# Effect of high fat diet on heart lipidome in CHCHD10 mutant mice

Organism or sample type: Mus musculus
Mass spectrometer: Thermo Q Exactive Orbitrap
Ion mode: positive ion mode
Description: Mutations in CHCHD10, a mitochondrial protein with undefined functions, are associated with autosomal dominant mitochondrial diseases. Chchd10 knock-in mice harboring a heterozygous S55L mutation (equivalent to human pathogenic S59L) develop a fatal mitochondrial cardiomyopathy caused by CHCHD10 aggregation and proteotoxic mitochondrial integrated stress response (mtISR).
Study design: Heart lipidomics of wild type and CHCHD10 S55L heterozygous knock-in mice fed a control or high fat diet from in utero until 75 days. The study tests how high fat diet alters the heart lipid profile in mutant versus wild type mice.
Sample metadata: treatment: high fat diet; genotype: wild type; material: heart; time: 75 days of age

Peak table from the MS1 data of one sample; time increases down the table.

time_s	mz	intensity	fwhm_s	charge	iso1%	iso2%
504	943.4203	3.9e5	7	-	-	-
505	564.4468	2.0e6	8	1	39	7
508	386.3255	2.0e6	11	1	23	3
508	757.6479	6.3e5	8	1	44	14
509	510.2931	9.9e5	11	1	25	4
509	448.2963	4.9e5	11	1	25	-
509	706.5012	3.5e5	12	1	43	12
509	402.2996	3.3e5	13	1	24	-
510	488.3107	2.5e6	10	1	23	3
510	704.4852	3.8e5	10	1	36	-
515	596.4734	3.4e5	9	1	34	-
517	520.4214	9.4e5	10	1	33	6
521	326.3782	2.9e6	14	1	24	3
524	468.3457	3.6e5	10	1	31	-
525	312.3625	2.0e6	11	1	23	2
525	408.3085	1.4e6	9	1	24	-
525	628.1952	1.0e6	10	1	57	38
525	431.3844	9.9e5	11	1	27	4
525	790.5596	7.0e5	11	1	47	14
525	424.2824	5.9e5	9	1	22	-
525	546.3535	4.9e5	10	1	36	-
525	822.5642	4.0e5	9	1	49	16
526	430.3642	4.3e5	9	1	28	-
526	394.2167	4.2e5	11	1	26	-
526	337.1673	3.6e5	10	1	18	39
527	508.4365	1.7e6	10	1	35	8
527	523.3609	8.4e5	7	-	-	-
527	518.4055	3.5e5	9	1	36	-
529	539.3498	1.5e6	9	1	31	4
529	968.2288	3.1e5	9	1	37	16
530	517.3677	1.1e6	9	1	29	5
530	387.3041	7.6e5	9	1	24	-
531	476.3952	3.6e5	9	1	24	-
531	788.5446	2.8e5	17	1	46	-
536	718.5027	2.8e5	11	1	40	-
537	565.3656	2.4e6	9	1	32	5
537	543.3837	1.7e6	10	1	32	5
537	413.3202	9.8e5	10	1	25	4
537	581.3395	5.2e5	9	1	36	13
541	786.5963	3.2e5	11	1	42	-
550	552.4032	2.3e6	11	1	33	6
553	925.5212	6.6e5	10	1	49	15
553	742.5683	4.7e5	10	1	44	10
553	947.5031	3.9e5	10	1	51	15
556	591.3809	7.9e5	9	1	38	7
556	569.3990	7.0e5	9	1	34	6
556	439.3355	3.4e5	9	1	30	-
559	511.2834	3.8e5	10	1	30	-
559	552.3102	3.5e5	10	1	31	-
561	470.4210	4.9e5	11	1	31	5
564	698.5421	6.7e5	10	1	44	9
571	328.3212	3.0e6	9	1	22	2
571	368.4255	1.1e6	15	1	26	4
571	569.4359	8.0e5	10	1	41	10
571	925.5212	4.2e5	10	1	49	16
571	604.4732	3.6e5	10	1	44	10
571	625.4026	3.6e5	10	1	48	11
571	632.5054	3.6e5	10	1	46	11
571	350.3032	3.1e5	9	1	22	-
575	342.3733	3.6e5	16	1	24	-
576	654.5159	7.5e5	11	1	37	9
585	679.4126	3.4e5	14	1	38	8
588	653.3968	4.2e5	13	1	37	10
589	925.5213	2.8e5	13	1	51	20
590	610.4897	6.1e5	10	1	38	8
605	566.4631	5.1e5	10	1	33	-
605	284.2949	2.9e5	12	1	20	-
607	565.3650	3.7e5	11	1	32	-
609	591.3805	7.2e5	10	1	34	7
609	569.3988	7.1e5	9	1	35	5
609	439.3351	3.5e5	9	1	29	-
610	310.3104	1.3e6	10	1	22	2
613	538.4235	5.1e5	11	1	31	6
618	510.4519	2.1e6	12	1	33	6
620	702.2134	7.1e5	11	1	61	47
620	876.8007	3.1e5	32	-	-	-
621	484.4360	4.5e6	11	1	33	6
621	774.5640	1.1e6	11	1	48	13
621	800.5796	7.5e5	14	1	51	15
621	822.5637	6.2e5	24	1	48	20
621	796.5463	3.5e5	11	1	42	-
623	522.4365	3.4e5	10	1	35	-
625	818.5898	6.9e5	15	1	49	16
628	672.5048	4.6e5	12	1	45	-
629	494.3605	6.2e5	12	1	30	6
631	927.5356	3.0e5	12	1	47	14
633	336.3259	1.4e6	10	1	23	3
636	798.5637	4.0e5	14	1	44	-
640	816.5741	2.9e5	14	1	52	-
641	391.2840	9.8e5	54	1	32	-
641	413.2659	5.4e5	17	1	25	5
641	436.3419	2.9e5	15	1	27	-
642	340.3937	5.6e6	14	1	25	3
644	774.5639	4.0e5	12	1	42	-
650	326.3780	5.2e5	11	1	21	-
650	382.4405	3.7e5	11	1	31	-
652	567.3802	1.9e6	10	1	33	4
652	545.3984	1.2e6	10	1	35	5
652	415.3350	6.7e5	10	1	28	4
652	583.3542	3.6e5	10	1	38	12
653	593.3958	1.8e6	11	1	35	6
653	571.4140	1.1e6	11	1	38	6
653	441.3508	5.8e5	10	1	26	4
653	609.3697	3.5e5	11	1	36	10
657	416.3733	3.4e5	15	1	23	-
658	393.2975	7.2e5	16	1	24	3
674	580.4340	6.8e5	11	1	32	8
676	473.3181	2.0e6	11	1	34	6
676	574.4386	6.5e5	11	1	37	8
676	518.3761	3.5e5	11	1	39	7
676	560.4230	3.0e5	11	1	40	8
685	498.4516	3.2e5	12	1	33	6
687	836.5434	6.4e5	12	1	54	19
687	841.4988	3.6e5	12	1	57	16
688	925.5200	1.8e6	11	1	49	16
688	947.5018	8.9e5	12	1	51	16
688	969.4838	3.7e5	12	1	52	18
688	599.5034	3.5e5	11	1	41	9
688	726.5066	3.3e5	11	1	47	12
690	942.5468	3.8e5	12	1	54	18
716	370.4043	8.3e5	19	1	26	3
716	812.5438	3.2e5	11	1	48	17
719	856.5119	1.1e6	12	1	54	16
719	878.4939	3.4e5	12	1	50	17
721	333.2786	2.9e5	10	1	21	-
730	776.2320	5.0e5	12	1	66	59
732	702.5068	3.3e5	12	1	48	12
737	337.2733	1.3e6	12	1	23	3
737	815.4799	5.0e5	13	1	48	-
738	788.5429	1.3e6	12	1	47	13
738	793.4981	1.1e6	12	1	50	14
738	771.5162	6.6e5	12	1	45	12
745	802.5941	8.6e5	13	1	51	21
747	321.3147	2.7e6	10	1	23	4
747	360.3229	9.0e5	11	1	25	-
747	303.3042	4.9e5	11	1	32	-
751	854.4929	6.6e5	15	1	53	-
751	312.3254	3.2e5	13	1	21	-
752	832.5108	2.4e6	12	1	49	14
752	752.5212	3.4e5	18	1	39	-
752	876.4742	3.0e5	12	1	51	15
753	512.4669	1.1e6	15	1	36	7
753	441.2970	3.6e5	53	1	31	-
758	842.5893	2.8e5	17	1	56	18
759	828.5526	3.9e6	18	1	53	15
759	850.5346	5.6e5	14	1	54	19
759	612.1625	5.3e5	18	1	57	-
760	818.5895	3.2e5	13	1	53	16
760	876.7997	3.0e5	20	1	47	-
762	826.5946	1.4e6	10	1	51	12
762	800.5787	7.7e5	11	1	52	-
762	419.3150	6.2e5	48	-	-	-
763	900.5586	5.0e5	11	1	54	18
763	848.5772	4.1e5	11	1	48	-
763	905.5139	3.7e5	12	1	59	19
763	798.5636	3.5e5	12	1	49	-
763	858.5266	3.2e5	12	1	59	24
764	824.5780	4.0e5	14	1	56	-
764	822.5633	3.6e5	12	1	55	-
764	623.5035	3.4e5	12	1	41	-
765	778.5372	4.7e5	12	1	47	17
767	552.1964	4.2e5	14	1	48	29
769	802.5948	6.7e5	15	1	51	16
770	414.4302	3.0e5	15	1	31	-
776	612.1628	5.1e5	11	1	57	37
779	728.5217	1.1e6	14	1	44	12
779	808.5114	5.2e5	16	1	48	16
783	900.5508	6.1e5	12	1	53	21
784	869.3717	1.6e6	11	1	54	19
784	914.4299	1.2e6	11	1	59	20
784	891.3534	1.1e6	11	1	55	17
784	970.4923	9.6e5	11	1	79	25
784	907.3274	7.0e5	11	1	54	21
784	838.5583	6.4e5	12	1	56	-
784	843.5134	5.3e5	11	1	51	13
784	956.4765	4.5e5	11	1	64	24
785	886.3984	6.1e5	11	1	54	20
788	702.5060	6.0e5	15	1	46	12
790	927.5344	5.0e5	17	1	49	15
792	312.3256	1.5e6	12	1	24	2
792	1169.7146	4.6e5	11	1	65	23
792	621.4264	3.2e5	12	1	37	-
792	1191.6971	2.8e5	12	1	51	19
794	754.5370	1.5e6	14	1	51	13
795	804.5526	5.6e6	15	1	51	15
795	826.5346	3.8e5	15	1	57	-
796	595.4109	3.7e5	11	1	37	-
799	1153.7197	9.2e5	12	1	72	26
799	1175.7013	5.6e5	14	1	65	24
799	717.5533	4.2e5	14	1	46	11
802	786.5059	9.9e5	14	1	50	14
808	826.5937	3.0e5	27	1	51	21
813	800.5184	7.1e5	12	1	47	-
816	452.5181	9.0e5	13	1	38	9
816	628.6127	2.9e5	12	1	55	-
817	1179.7347	6.0e5	10	1	66	35
817	814.5587	4.2e5	12	1	48	23
817	819.5125	4.0e5	13	1	51	19
819	876.5493	2.9e6	11	1	62	-
819	884.5411	1.7e6	13	1	50	18
819	608.4639	1.4e6	12	1	36	13
819	802.5341	1.2e6	11	1	50	-
819	892.5233	7.1e5	11	1	51	23
819	961.5270	5.3e5	11	1	62	18
821	907.5249	3.6e5	16	1	31	-
822	774.5641	4.0e5	14	1	51	-
824	928.5021	3.2e5	17	-	-	-
827	793.4976	5.5e5	12	1	48	-
828	900.5579	1.6e6	11	1	53	31
828	905.5135	1.2e6	11	1	65	-
828	623.5025	1.1e6	11	1	45	11
828	788.5424	8.7e5	11	1	50	-
828	599.5026	7.6e5	12	1	43	-
828	883.5313	6.2e5	12	-	-	-
828	927.4956	4.1e5	11	-	-	-
828	771.5157	2.9e5	11	1	45	-
829	836.5205	6.5e5	11	1	54	16
830	880.5834	2.0e6	13	1	59	19
831	675.5424	4.8e6	13	1	43	11
831	697.5243	6.8e5	13	1	37	10
833	678.5057	1.0e6	15	1	43	10
836	826.5344	8.2e5	30	1	57	-
836	926.5750	4.3e5	12	1	52	18
836	931.5295	3.1e5	12	1	47	19
838	649.5184	2.8e5	13	1	44	12
841	790.5581	3.2e6	13	1	48	13
841	339.2887	2.0e6	13	1	26	2
841	817.4949	1.1e6	11	1	47	-
842	795.5132	3.1e6	12	1	48	14
842	337.2729	1.7e6	12	1	23	-
842	773.5310	1.7e6	12	1	49	14
842	762.5057	8.0e5	14	1	57	16
842	811.4830	4.7e5	11	1	47	19
845	494.5652	3.4e5	13	-	-	-
847	800.5784	7.6e5	15	1	70	-
847	804.6101	3.0e5	7	1	30	-
848	808.5110	2.2e6	13	1	62	13
848	776.5174	1.0e6	13	1	39	-
848	988.5255	3.1e5	4	-	-	-
849	723.5385	3.6e6	13	1	46	8
849	910.5059	1.1e6	17	1	62	27
849	1039.4841	4.9e5	4	-	-	-
851	939.5315	1.2e6	15	-	-	-
851	739.5156	8.5e5	6	1	45	-
851	850.2501	7.5e5	11	1	62	66
851	388.3418	6.7e5	449	-	-	-
851	989.5366	6.6e5	15	-	-	-
851	915.5252	6.2e5	15	-	-	-
851	728.5216	5.8e5	11	-	-	-
851	932.4935	5.0e5	10	-	-	-
852	850.0416	1.3e6	10	-	-	-
852	985.6745	9.2e5	16	1	62	-
852	826.5920	6.6e5	30	-	-	-
852	950.5237	6.3e5	17	-	-	-
852	973.5058	5.9e5	6	-	-	-
852	850.5396	4.3e5	9	-	-	-
853	705.5515	1.2e6	12	1	53	-
853	768.5527	7.5e5	15	-	-	-
854	920.5375	2.6e6	14	1	67	11
854	841.5538	1.0e6	9	2	109	-
855	937.5263	6.5e6	16	1	45	-
855	853.0515	3.2e6	10	1	26	-
855	832.6558	1.1e6	14	-	-	-
855	914.5193	8.0e5	14	-	-	-
855	434.7604	7.6e5	10	2	27	-
855	836.5299	6.4e5	13	-	-	-
855	802.5943	5.4e5	6	-	-	-
856	849.5416	7.5e5	14	-	-	-
856	990.5406	5.4e5	10	-	-	-
858	953.5014	1.2e6	16	1	69	-
858	951.5260	5.8e5	7	-	-	-
859	834.5258	3.7e6	13	1	50	-
859	736.4901	9.7e5	10	-	-	-
859	856.5092	9.2e5	14	1	47	-
859	862.5431	5.4e5	5	-	-	-
859	884.5367	4.6e5	13	-	-	-
860	888.6208	1.3e6	13	1	67	30
860	874.6043	8.2e5	19	-	-	-
861	788.5563	3.2e5	6	-	-	-
862	795.5131	7.8e5	12	1	39	-
863	859.5302	5.0e6	12	1	65	26
863	802.5345	1.4e6	23	1	56	-
863	774.5658	5.3e5	9	1	50	-
863	972.4969	3.8e5	10	1	36	-
863	827.5983	3.0e5	18	-	-	-
865	897.4844	1.1e6	12	1	58	23
865	818.5069	4.0e5	18	1	67	-
866	903.4942	1.6e6	11	1	52	19
866	623.5015	3.6e5	13	1	24	-
866	988.4733	3.3e5	12	-	-	-
867	817.4949	3.1e5	11	-	-	-
869	812.5195	3.0e6	14	1	60	-
869	738.5055	8.0e5	13	-	-	-
870	802.5926	5.2e5	15	1	50	-
870	624.4827	4.9e5	23	1	38	-
870	834.4965	4.0e5	7	-	-	-
872	783.5662	8.6e5	19	1	24	-
873	929.5100	1.7e6	14	1	53	-
873	1014.4886	3.1e5	14	-	-	-
874	762.5055	5.4e6	12	1	51	14
874	885.5464	5.4e6	12	1	62	18
874	923.4988	1.3e6	12	1	51	25
874	826.5338	1.3e6	11	1	48	-
874	784.4859	1.2e6	11	1	47	18
874	770.5104	5.7e5	11	1	53	13
874	930.6036	5.0e5	12	1	55	22
874	960.5338	3.9e5	18	1	64	-
874	906.5969	3.6e5	11	1	63	-
875	762.5407	8.2e5	12	1	48	13
875	840.5738	4.7e5	11	1	40	-
875	842.5065	3.1e5	11	1	57	-
875	945.4841	2.8e5	14	-	-	-
876	752.5182	2.5e6	11	1	46	-
876	768.4922	5.7e5	13	1	55	-
876	837.4954	3.4e5	12	1	36	-
878	880.5829	2.6e6	12	1	55	22
880	786.5991	6.2e5	5	1	49	-
880	834.6002	4.3e5	9	-	-	-
880	810.5985	3.3e5	4	1	51	-
880	902.8141	3.1e5	27	-	-	-
880	838.5372	2.9e5	12	1	64	-
880	928.5890	2.9e5	21	1	51	-
886	429.3718	4.3e6	12	1	34	5
887	857.5153	3.0e6	11	1	48	-
887	784.5129	1.2e6	12	1	47	-
887	879.4936	7.0e5	13	-	-	-
887	873.4828	4.7e5	8	1	60	-
887	727.5734	4.3e5	12	-	-	-
888	704.5211	5.2e6	13	1	43	10
888	575.5021	4.3e6	12	1	45	9
888	835.5292	2.6e6	12	-	-	-
888	814.5329	6.5e5	18	1	57	-
888	726.5019	4.3e5	11	1	30	-
889	788.5574	1.3e6	12	1	45	-
889	686.1803	8.8e5	13	-	-	-
889	964.5218	5.1e5	10	-	-	-
889	738.6466	2.9e5	12	-	-	-
891	948.5037	5.4e5	13	-	-	-
891	926.5262	4.3e5	12	-	-	-
891	965.5391	4.2e5	13	1	57	-
892	836.5343	1.3e6	18	-	-	-
892	864.6171	1.1e6	16	1	73	-
892	850.6056	6.8e5	14	-	-	-
892	688.1796	6.7e5	10	-	-	-
893	913.5260	4.5e6	16	1	55	16
893	896.5345	1.8e6	14	1	55	-
893	817.5586	8.3e5	12	2	92	-
893	890.5209	6.8e5	14	1	62	-
893	961.6727	6.2e5	15	-	-	-
893	687.1817	4.7e5	16	-	-	-
893	868.0264	3.6e5	9	-	-	-
893	714.5057	3.2e5	21	-	-	-
894	810.5276	1.9e6	10	1	71	-
894	825.5381	6.5e5	9	2	77	-
894	809.6812	4.6e5	15	-	-	-
894	422.7610	4.0e5	9	-	-	-
895	829.0518	2.3e6	10	1	28	-
895	837.5411	5.5e5	20	-	-	-
895	832.5098	4.5e5	17	-	-	-
896	878.5726	5.4e6	13	1	46	-
896	861.5448	2.6e6	13	1	41	21
896	886.5062	8.3e5	13	-	-	-
896	962.6748	5.4e5	13	-	-	-
896	888.5104	4.2e5	16	-	-	-
896	1015.4843	3.9e5	14	-	-	-
896	894.5418	3.2e5	15	-	-	-
898	899.4973	4.7e5	9	-	-	-
898	898.5413	2.8e5	12	-	-	-
899	601.5179	4.7e6	13	1	53	11
899	905.5062	5.0e5	10	-	-	-
900	883.5296	2.9e6	13	1	51	-
900	712.4896	3.4e5	13	1	69	-
901	854.5643	5.4e6	13	1	49	-
901	840.5471	4.6e5	8	1	70	-
901	549.4865	2.9e5	10	-	-	-
902	818.5659	3.9e6	16	1	59	13
903	764.5572	3.6e6	12	1	59	14
903	778.5347	3.4e6	24	1	49	-
903	802.5350	2.6e6	13	1	60	-
903	870.5377	1.3e6	12	1	57	-
903	599.5021	1.0e6	14	1	36	-
903	794.5079	1.0e6	14	1	53	-
903	784.5867	4.8e5	8	-	-	-
903	940.5458	2.9e5	11	-	-	-
905	826.4761	3.0e6	12	1	56	-
905	626.2138	1.2e6	15	1	55	42
905	818.5090	6.9e5	13	1	61	-
906	647.5022	8.8e5	12	1	45	-
906	887.5102	4.4e5	26	-	-	-
906	848.4572	4.1e5	12	1	42	-
906	754.5351	3.1e5	11	-	-	-
906	889.6418	2.9e5	9	1	72	-
906	894.4536	2.8e5	15	-	-	-
906	771.5161	2.8e5	8	-	-	-
907	721.5843	2.5e6	14	1	53	13
907	792.5159	2.4e6	14	1	45	-
907	832.4843	2.1e6	14	1	53	17
907	464.4455	2.0e6	12	1	47	14
907	482.4560	9.6e5	9	1	45	16
907	917.4604	3.7e5	13	-	-	-
